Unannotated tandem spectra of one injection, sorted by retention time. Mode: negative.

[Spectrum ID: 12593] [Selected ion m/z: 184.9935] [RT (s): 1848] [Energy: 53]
Product m/z Abund
133.8542    20
110.1404    18
91.9898     24
85.0380     18
68.9959     100
60.0781     16
56.0176     16

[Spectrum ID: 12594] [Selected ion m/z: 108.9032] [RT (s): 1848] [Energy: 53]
Product m/z Abund
76.4990     95
73.2310     81
67.7054     100

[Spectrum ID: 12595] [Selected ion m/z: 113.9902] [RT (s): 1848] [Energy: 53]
Product m/z Abund
76.6479     35
72.4169     33
69.9994     100
62.8326     31
53.7212     30
53.3988     43
53.3963     32

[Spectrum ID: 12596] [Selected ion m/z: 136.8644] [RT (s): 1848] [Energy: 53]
Product m/z Abund
136.8642    100
91.9918     39
79.9581     35
75.9242     28
61.8922     25

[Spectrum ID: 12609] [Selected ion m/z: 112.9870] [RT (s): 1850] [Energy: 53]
Product m/z Abund
112.9871    3
68.9959     100

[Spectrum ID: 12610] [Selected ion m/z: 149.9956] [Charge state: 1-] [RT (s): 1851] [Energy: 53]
Product m/z Abund
149.9959    100
138.6046    22
106.0059    61
105.4169    21
84.1019     19
74.6560     20
70.3333     17
56.8775     17
54.7346     16
54.3778     15
52.8310     20
52.3511     20

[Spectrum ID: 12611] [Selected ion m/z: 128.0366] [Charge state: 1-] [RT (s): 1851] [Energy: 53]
Product m/z Abund
128.0368    100
95.3644     7
78.7092     8
72.0877     7

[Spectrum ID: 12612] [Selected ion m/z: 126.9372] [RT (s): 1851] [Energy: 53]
Product m/z Abund
82.9465     100
81.2589     9
68.0455     7
67.7223     7
60.8359     8
53.1822     8

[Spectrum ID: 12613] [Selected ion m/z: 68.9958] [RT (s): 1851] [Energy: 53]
Product m/z Abund
65.3424     100
65.2107     95
55.9581     93

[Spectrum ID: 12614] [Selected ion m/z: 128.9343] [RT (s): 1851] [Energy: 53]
Product m/z Abund
120.1567    14
84.9437     100
73.0594     11
60.0800     12

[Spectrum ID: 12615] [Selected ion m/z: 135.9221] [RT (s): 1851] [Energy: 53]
Product m/z Abund
116.9401    6
78.8837     6
61.9883     100

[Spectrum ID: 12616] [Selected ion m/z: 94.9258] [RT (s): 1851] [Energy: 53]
Product m/z Abund
94.9260     100
69.2705     39
53.0101     35

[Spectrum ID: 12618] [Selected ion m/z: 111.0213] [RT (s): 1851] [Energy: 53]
Product m/z Abund
91.9928     65
78.9595     100
57.9188     41
57.0226     44

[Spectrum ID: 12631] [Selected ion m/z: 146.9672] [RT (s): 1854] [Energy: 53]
Product m/z Abund
61.9884     100

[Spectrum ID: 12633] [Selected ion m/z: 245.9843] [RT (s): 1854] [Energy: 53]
Product m/z Abund
91.9912     2
61.9884     100

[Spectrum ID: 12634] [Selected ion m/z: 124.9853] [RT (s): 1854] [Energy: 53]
Product m/z Abund
107.9457    5
96.9614     7
78.0673     5
61.9883     100
51.9136     6

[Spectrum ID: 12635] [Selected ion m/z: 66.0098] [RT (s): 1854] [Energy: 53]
Product m/z Abund
66.0098     100

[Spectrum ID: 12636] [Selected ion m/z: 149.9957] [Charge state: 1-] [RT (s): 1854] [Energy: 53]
Product m/z Abund
108.0218    100
91.9895     46
84.1943     38
78.4890     34
56.0850     36
51.6134     34

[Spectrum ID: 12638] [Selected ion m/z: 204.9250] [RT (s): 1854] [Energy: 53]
Product m/z Abund
172.9469    11
83.9940     13
63.2819     10
61.9883     100
61.6174     11
61.5545     10
56.0886     9
51.6833     10

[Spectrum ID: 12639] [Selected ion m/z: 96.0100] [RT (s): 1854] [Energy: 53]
Product m/z Abund
96.0099     24
68.0144     100
64.9145     13
50.0034     42

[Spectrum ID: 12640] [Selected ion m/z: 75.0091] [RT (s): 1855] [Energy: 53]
Product m/z Abund
75.0091     100
73.1539     21
56.6054     20

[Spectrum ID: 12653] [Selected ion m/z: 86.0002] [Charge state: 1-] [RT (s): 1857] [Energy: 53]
Product m/z Abund
86.0003     100
82.5912     7
78.4344     5
74.3191     5
58.6085     5
57.8566     6

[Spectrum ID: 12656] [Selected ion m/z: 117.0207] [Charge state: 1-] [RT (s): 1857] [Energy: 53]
Product m/z Abund
117.0209    17
99.9271     34
91.9907     11
88.0584     10
73.0296     100

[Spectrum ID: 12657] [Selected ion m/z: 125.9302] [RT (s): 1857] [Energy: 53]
Product m/z Abund
125.9300    99
92.0969     46
91.9916     100
79.0930     41

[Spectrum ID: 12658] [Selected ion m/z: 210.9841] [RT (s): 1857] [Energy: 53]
Product m/z Abund
140.7752    67
140.7462    66
118.5715    60
102.8415    71
70.1998     65
68.9959     100
67.2632     56
63.0573     61

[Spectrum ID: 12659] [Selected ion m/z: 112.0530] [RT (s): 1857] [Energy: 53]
Product m/z Abund
112.0530    100
91.9896     44
85.9305     24
77.0570     24
56.9764     23

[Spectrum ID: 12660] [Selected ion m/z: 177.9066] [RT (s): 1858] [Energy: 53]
Product m/z Abund
102.9053    23
91.9939     25
91.9893     35
61.9884     100

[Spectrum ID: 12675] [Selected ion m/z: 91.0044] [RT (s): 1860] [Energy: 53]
Product m/z Abund
83.8976     97
82.6007     95
80.7494     97
79.4755     100
62.5601     99
54.1742     76

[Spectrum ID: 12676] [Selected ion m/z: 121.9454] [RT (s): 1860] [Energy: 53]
Product m/z Abund
89.7377     3
66.9853     3
61.9884     100
50.4282     2
50.0003     2

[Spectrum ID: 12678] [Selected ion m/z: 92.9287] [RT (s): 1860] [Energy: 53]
Product m/z Abund
92.9289     68
84.0061     22
65.9985     39
65.0145     100
55.9025     21

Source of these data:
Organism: Mus musculus
Acquired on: Thermo Q Exactive Orbitrap
Treatment: vehicle (saline)
Material: duodenum intestinal content
Time: 4 h after injection
Run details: treatment group: Vehicle; chromatography: HILIC; Merck SeQuant ZIC-HILIC (150 x 2.1 mm, 5 µm)
Title: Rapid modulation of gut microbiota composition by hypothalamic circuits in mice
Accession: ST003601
